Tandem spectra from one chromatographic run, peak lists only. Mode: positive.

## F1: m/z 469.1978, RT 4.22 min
strong (>30%): 467.260 469.204 446.136 449.256 181.086 233.072
medium (5-30%): 201.112 142.865 223.138 230.171 253.159 424.662 204.038 243.028 261.103 313.099 93.038 256.091 267.121 328.231 313.169 453.214

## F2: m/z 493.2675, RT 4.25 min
strong (>30%): 491.261 463.248 457.257 473.244 165.099 491.197 225.075 300.173 325.173 241.021 379.119 292.996 475.268 478.841 479.355
medium (5-30%): 365.128 485.164 211.101 176.043 283.149 455.288 157.006

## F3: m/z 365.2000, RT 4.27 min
strong (>30%): 231.102 143.065 139.042 363.238 220.104 280.329 340.147 161.098 121.067 135.075 181.054 319.780 253.102 308.202 336.114 213.043 221.115 263.078 294.090 304.037 219.022 168.071

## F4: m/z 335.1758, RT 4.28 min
strong (>30%): 335.180 333.163
medium (5-30%): 307.008 91.056 291.170 225.117 277.166 263.114 109.101 131.049 313.120 273.181 281.156 291.160 222.146 115.013 209.144 254.866 257.906 212.143 251.162 185.053

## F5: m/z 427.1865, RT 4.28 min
strong (>30%): 427.192
medium (5-30%): 425.208 425.246 425.290 149.081 221.086 425.130 107.959 105.075 270.078 304.089 139.075 409.135 219.101 276.130 361.172 422.287 173.017 145.019 269.136 164.817 284.141

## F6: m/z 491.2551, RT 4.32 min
strong (>30%): 221.062 245.144 489.280 305.159 409.051 430.044 435.258 232.189 301.081 355.236 147.083 179.035 249.135 317.160 359.170 374.151 441.177 455.231 223.097 481.174 362.801 377.191

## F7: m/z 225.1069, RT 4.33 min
strong (>30%): 225.109
medium (5-30%): 216.080 142.003 223.055 185.044 189.141 218.118 223.135 167.138 197.051 167.110 203.853 210.075 205.122 126.009 138.067 223.092 112.996 166.131 177.091 160.918 166.074

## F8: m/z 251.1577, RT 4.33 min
strong (>30%): 212.131 205.833 215.110 249.148 149.135 234.149 232.080 249.106 248.955 232.924 193.118
medium (5-30%): 212.151 248.886 217.126

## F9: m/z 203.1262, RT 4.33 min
strong (>30%): 203.128 185.112 157.083 184.068 139.079 185.061
medium (5-30%): 164.971 186.123 103.958 111.082 158.096 159.131 178.120 157.121 185.146 159.073 185.012 186.050

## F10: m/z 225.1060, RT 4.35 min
strong (>30%): 209.095 106.067 152.948 187.091 152.149 175.075 150.978 223.144 205.123 135.116 82.895
medium (5-30%): 221.219

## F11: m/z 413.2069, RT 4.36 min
strong (>30%): 393.257 411.227 355.082 397.220 195.064 384.185 406.864 193.068 181.048 119.082 233.079 155.105 227.092 209.116 375.228 129.052 199.099 329.166 370.150 393.289 395.198 411.175

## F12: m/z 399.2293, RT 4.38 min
strong (>30%): 175.081 397.238 111.083 141.025 379.196 384.157 215.133 153.024 343.274 99.051 295.166 355.179 383.210 189.089 243.164 397.154 397.186 236.087 254.154 365.200 301.142 303.201

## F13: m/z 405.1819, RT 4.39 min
strong (>30%): 105.071 163.077 170.159 151.075 346.704 348.270 372.121 389.198 391.223 387.204 233.115 285.154 388.292 402.930 171.145 385.196 397.726 403.215 208.081 224.132 246.990 323.184

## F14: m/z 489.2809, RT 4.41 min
strong (>30%): 261.111
medium (5-30%): 487.305 480.083 99.037 214.177 109.064 249.122 309.132 305.079 227.137 217.035 224.147 181.088 251.190 155.109 193.084 440.136 466.165 238.300 473.300 487.270 295.159

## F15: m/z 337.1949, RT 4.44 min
strong (>30%): 337.198 335.186 322.333 189.128
medium (5-30%): 123.123 321.159 212.146 322.930 195.100 285.122 221.077 93.956 225.144 166.090 335.220 179.101 271.191 289.148 96.054 319.186 276.133 315.693

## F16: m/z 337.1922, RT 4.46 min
strong (>30%): 335.208 237.901 94.885 225.054 193.087 280.883 185.174 135.042 219.101 87.067 137.134 206.184 123.984 279.137 243.133 321.169 189.087 219.063 309.692 167.138 311.105 180.056

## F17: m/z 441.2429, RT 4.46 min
strong (>30%): 441.240 341.999 178.886 349.184 370.246 99.043 334.088 421.224 438.293 354.216 123.999 133.023 323.013 439.216 427.300 439.266 315.117 327.089 367.219 438.255 235.100 283.142

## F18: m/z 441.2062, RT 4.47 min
strong (>30%): 441.211
medium (5-30%): 420.199 424.945 300.076 425.093 245.111 438.980 237.125 209.124 261.092 395.708 331.176 356.238 289.020 262.130 287.158 323.134 212.102 313.071 319.193 377.102 421.204

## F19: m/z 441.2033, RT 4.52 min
strong (>30%): 441.208
medium (5-30%): 261.103 439.227 253.093 334.295 262.123 253.115 111.075 367.211 245.142 287.087 269.038 197.009 281.186 437.139 243.117 298.114 428.951 112.044 302.145 403.274 203.141

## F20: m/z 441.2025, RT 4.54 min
strong (>30%): 303.115 304.169 104.985 275.928 262.111 279.923 399.121 349.118 353.924 179.112 327.655 181.059 239.134 280.090 291.122 93.914 134.061 185.080 332.050 163.866 398.191 421.249

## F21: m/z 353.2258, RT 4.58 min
strong (>30%): 353.230
medium (5-30%): 351.122 266.082 351.206 111.077 101.020 235.101 110.020 253.106 289.182 284.091 337.103 145.074 256.234 277.106 118.085 271.309 297.150 315.195 258.092 319.222 334.208

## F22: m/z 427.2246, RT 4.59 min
strong (>30%): 425.245 425.204 384.111 272.195 215.019 309.664 136.124 261.105
medium (5-30%): 373.278 367.150 155.084 256.177 367.200 239.174 252.140 328.058 392.291 189.903 179.032 217.992 353.261 374.224

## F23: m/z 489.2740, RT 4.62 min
strong (>30%): 261.111 489.276 487.222 481.777 391.845 472.317 129.075 270.192 444.104 242.897 471.262 408.177 424.892 245.132 243.083 245.108 363.210 206.044 319.214 241.080 123.039 289.145

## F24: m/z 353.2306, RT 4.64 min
strong (>30%): 353.232 351.213
medium (5-30%): 351.184 344.156 291.206 318.209 151.918 242.141 278.287 327.158 149.096 131.983 164.014 184.076 188.021 219.113 261.100 274.333 275.138 81.997 246.162 283.099

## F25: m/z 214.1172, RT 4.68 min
strong (>30%): 197.118 185.990 195.134 125.993 149.130 167.140 135.936 155.104
medium (5-30%): 130.156

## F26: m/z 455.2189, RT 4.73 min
strong (>30%): 239.126
medium (5-30%): 453.279 453.250 183.081 240.132 272.109 253.140 267.116 419.290 416.247 93.065 239.063 261.103 346.189 127.108 194.170 195.094 195.885 223.093 331.680 437.210 382.194

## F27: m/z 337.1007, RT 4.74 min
strong (>30%): 335.239 335.178 321.169 184.068 267.148 239.158 273.095 212.035 236.096 239.124 207.100 289.128 319.186 335.140 261.080 301.187 320.200 218.868 135.007 322.329
medium (5-30%): 273.147 207.183

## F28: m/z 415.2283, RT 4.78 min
strong (>30%): 415.234 227.134
medium (5-30%): 397.678 93.073 341.161 377.231 363.145 397.223 413.187 413.324 326.121 413.202 245.847 269.143 217.035 261.111 263.126 103.053 191.073 173.061 373.135 213.112

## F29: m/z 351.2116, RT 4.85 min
strong (>30%): 351.213
medium (5-30%): 155.844 247.109 222.078 288.144 187.097 349.237 349.201 221.068 169.102 334.200 209.113 223.061 247.150 243.214 219.175 335.191 317.229 199.048 349.162 161.831 348.162

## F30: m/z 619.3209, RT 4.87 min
strong (>30%): 619.322 511.306
medium (5-30%): 307.151 526.690 424.760 617.200 161.057 308.146 519.235 149.091 331.191 351.228 365.105 289.172 305.166 337.172 375.183 253.070 504.162 458.278 245.051 262.203

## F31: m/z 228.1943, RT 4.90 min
strong (>30%): 193.158 211.170 133.103 176.155 228.191 117.004 109.100 175.151 158.964 137.092 183.132 197.048 129.091 194.166 156.107 211.128 125.094 127.115
medium (5-30%): 187.159 158.827 90.975 205.011

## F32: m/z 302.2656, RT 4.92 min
strong (>30%): 266.248 236.236
medium (5-30%): 284.261 143.108 267.253 109.087 240.113 276.103 95.088 249.226 265.234 199.911 250.223 111.840 237.238 285.269 287.165 165.055 195.122 165.173 234.222 183.194

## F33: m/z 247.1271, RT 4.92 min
strong (>30%): 247.130
medium (5-30%): 228.080 107.895 137.052 141.839 245.154 136.059 230.121 240.796 207.129 231.177 205.131 211.141 245.108

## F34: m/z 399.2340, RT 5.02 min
strong (>30%): 399.238
medium (5-30%): 382.204 211.134 157.104 245.133 135.055 195.103 365.124 333.157 230.056 327.168 392.677 119.080 131.930 283.219 379.231 185.074 213.127 320.072 314.276 225.266 228.853

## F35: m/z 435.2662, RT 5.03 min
strong (>30%): 435.269 433.257 417.275 433.223 422.487
medium (5-30%): 337.710 223.096 357.351 412.196 250.134 387.136 211.089 347.186 298.004 313.141 418.259 225.063 241.157 220.137 270.912 308.142 365.250

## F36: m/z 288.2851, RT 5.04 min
strong (>30%): 288.289
medium (5-30%): 156.065 134.104 164.973 286.286 161.131 271.191 219.104 181.155 137.099 159.121 163.148 216.977 154.030 241.238

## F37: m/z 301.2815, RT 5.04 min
strong (>30%): 240.236 299.188
medium (5-30%): 270.107 199.951 209.093 160.972 242.231 265.171 233.076 105.044 241.225 258.028 175.060 232.207 241.086 245.067 229.025 287.084

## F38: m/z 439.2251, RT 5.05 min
strong (>30%): 439.226
medium (5-30%): 321.205 251.118 285.132 282.948 330.134 177.159 343.204 171.023 137.059 239.112 436.237 215.087 253.143 357.340 290.192 365.155 420.183 345.165 251.165 295.228 208.021

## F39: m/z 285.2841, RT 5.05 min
strong (>30%): 218.083 124.053 106.046 191.126 97.104 99.977 203.036 229.223 153.133 151.012 230.219 240.249 268.203 240.067 214.040 219.175 258.251 93.901 219.092 267.106 139.110
medium (5-30%): 241.037

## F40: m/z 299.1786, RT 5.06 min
strong (>30%): 299.183 240.232
medium (5-30%): 283.102 124.066 192.838 245.145 257.251 121.109 211.161 237.180 233.155 235.250 241.225 259.254 238.740 253.790 177.091 211.066 297.242
weak (<5%): 236.138 240.808

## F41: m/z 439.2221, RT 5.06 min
strong (>30%): 437.243 189.139 327.165 283.792 437.221 261.106 302.156 383.187 224.100 165.014 437.299 324.184 167.071 274.086 296.128 436.282 437.331 165.132 334.135 434.148 437.175 136.110

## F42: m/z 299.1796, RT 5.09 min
strong (>30%): 299.181
medium (5-30%): 240.230 105.909 243.214 133.090 269.120 283.132 156.939 166.123 137.129 151.110 261.157 170.082 145.105 167.104 241.227 245.229 284.265 269.293 246.103 297.101 266.241

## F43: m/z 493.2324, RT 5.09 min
strong (>30%): 493.238 491.251 491.303 301.197 155.109 199.023 232.074 145.101 240.857 365.140 433.270 437.210 481.659 109.099
medium (5-30%): 191.131 457.235 287.192 322.183 122.096 449.345 490.280 327.240

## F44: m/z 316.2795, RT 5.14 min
strong (>30%): 280.263 149.060 94.070 278.243
medium (5-30%): 298.272 125.001 191.178 261.196 251.247 272.004 193.129 251.067 314.269 237.150 265.193 290.147 248.237 106.060 228.101 250.254 314.174 92.062

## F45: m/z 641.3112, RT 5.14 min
strong (>30%): 641.309 639.323 458.249 450.155 497.317 421.118 586.240 594.146 245.142 401.242 451.186 327.092 379.219 210.118 455.220 440.228 638.540 404.226 624.322 422.176 563.252 301.219

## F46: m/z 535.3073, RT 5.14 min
strong (>30%): 533.243 533.300 313.842 105.077 518.310 477.287 516.299 184.076 251.124 478.179 252.131 309.198 532.853 293.156 310.130 517.912 305.176 312.856 321.084 377.183 518.317 299.187

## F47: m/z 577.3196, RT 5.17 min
strong (>30%): 575.323 454.129 358.212 429.264 139.075 146.063 338.284 365.140 349.195 575.108 262.126 561.250 563.317 261.116 444.241 560.359 221.109 265.174 459.250 279.041 335.179 461.247

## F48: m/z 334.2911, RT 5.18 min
strong (>30%): 316.282 334.295 298.270
medium (5-30%): 276.156 217.085 280.264 313.106 120.067 292.856 109.101 234.241 102.057 317.368 139.037 317.226 105.073 171.108 317.198 293.094 223.168 238.256 137.054

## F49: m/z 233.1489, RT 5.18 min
strong (>30%): 233.152
medium (5-30%): 121.971 211.080 220.949 184.987 231.144 150.116 173.835 113.106 111.081

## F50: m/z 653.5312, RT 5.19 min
strong (>30%): 338.265
medium (5-30%): 651.315 339.272 337.105 340.265 439.197 227.137 651.374 83.085 193.782 318.294 338.104 195.120 631.019 316.290 334.302 490.276 311.941 203.138 223.742 247.115 277.176

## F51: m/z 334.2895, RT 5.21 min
strong (>30%): 334.291 316.286 301.209 303.160 253.099 155.112 223.100 151.110 114.090 129.876 298.265 293.207 296.238 287.121 332.272 300.325 319.179 279.161 189.131 253.194 263.808 319.204

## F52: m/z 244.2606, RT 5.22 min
strong (>30%): 125.101 137.131 127.843 213.069 173.982 203.996 133.104 212.938 147.040 189.166 226.247 107.078 169.117 211.054 231.053 181.086
medium (5-30%): 216.130

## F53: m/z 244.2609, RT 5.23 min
strong (>30%): 244.260 166.080
medium (5-30%): 127.106 242.147 222.084 151.107 187.100 210.064 203.104 227.194 195.070 184.985 192.060 202.073 135.046 163.148 226.178 213.086 133.094 210.087
weak (<5%): 185.120

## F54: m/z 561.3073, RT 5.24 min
strong (>30%): 559.314 559.744 370.277 362.164 365.140 367.292 559.372 208.791 433.216 309.230 339.219 547.321 138.894 271.106 395.257 239.039 506.310 208.144 377.284 480.284 503.300 559.438

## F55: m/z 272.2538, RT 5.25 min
strong (>30%): 254.248
medium (5-30%): 255.251 224.235 253.178 236.235 225.239 254.190 111.010 135.952 121.958 232.735 237.239 270.215 115.079 117.055 195.123 93.069 202.158 235.159 143.070 155.144 198.919

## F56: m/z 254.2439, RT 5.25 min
strong (>30%): 254.248 224.243 163.074 221.189 220.151 233.991
medium (5-30%): 131.908 238.227 233.273 208.170 176.895 207.140

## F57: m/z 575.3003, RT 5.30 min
strong (>30%): 125.063 137.031 189.108 557.290 397.222 415.225 245.144 541.266 368.142 296.169 416.214 458.159 435.692 428.180 97.102 351.080 539.313 540.260 206.058 557.334 343.233 125.099

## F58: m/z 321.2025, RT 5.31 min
strong (>30%): 319.220 321.207 319.189 232.110 305.218 285.111 319.146
medium (5-30%): 244.202 261.109 277.265 299.149 221.073 303.204 239.053 206.130 286.120 244.083 303.156 281.253 281.229 203.101 223.067

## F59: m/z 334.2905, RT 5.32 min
strong (>30%): 334.294 316.285
medium (5-30%): 298.272 280.265 208.770 276.133 317.286 289.135 160.053 223.099 256.020 309.118 191.115 289.233 224.245 111.079 317.889 223.120 130.085 299.260 318.294 247.087

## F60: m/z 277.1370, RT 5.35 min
strong (>30%): 277.141
medium (5-30%): 175.120 211.213 163.143 219.163 109.099 231.922 149.132 260.158 234.960 244.140 190.983 164.966 225.159 84.977 148.065 251.834 179.101
weak (<5%): 221.154

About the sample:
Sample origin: Homo sapiens
Mass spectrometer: maXis
This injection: extract: ethanol-water (1:1); clinical group: healthy; material: skin swab; method: electrospray ionization (positive), C18 reverse phase, maXis Impact
Project: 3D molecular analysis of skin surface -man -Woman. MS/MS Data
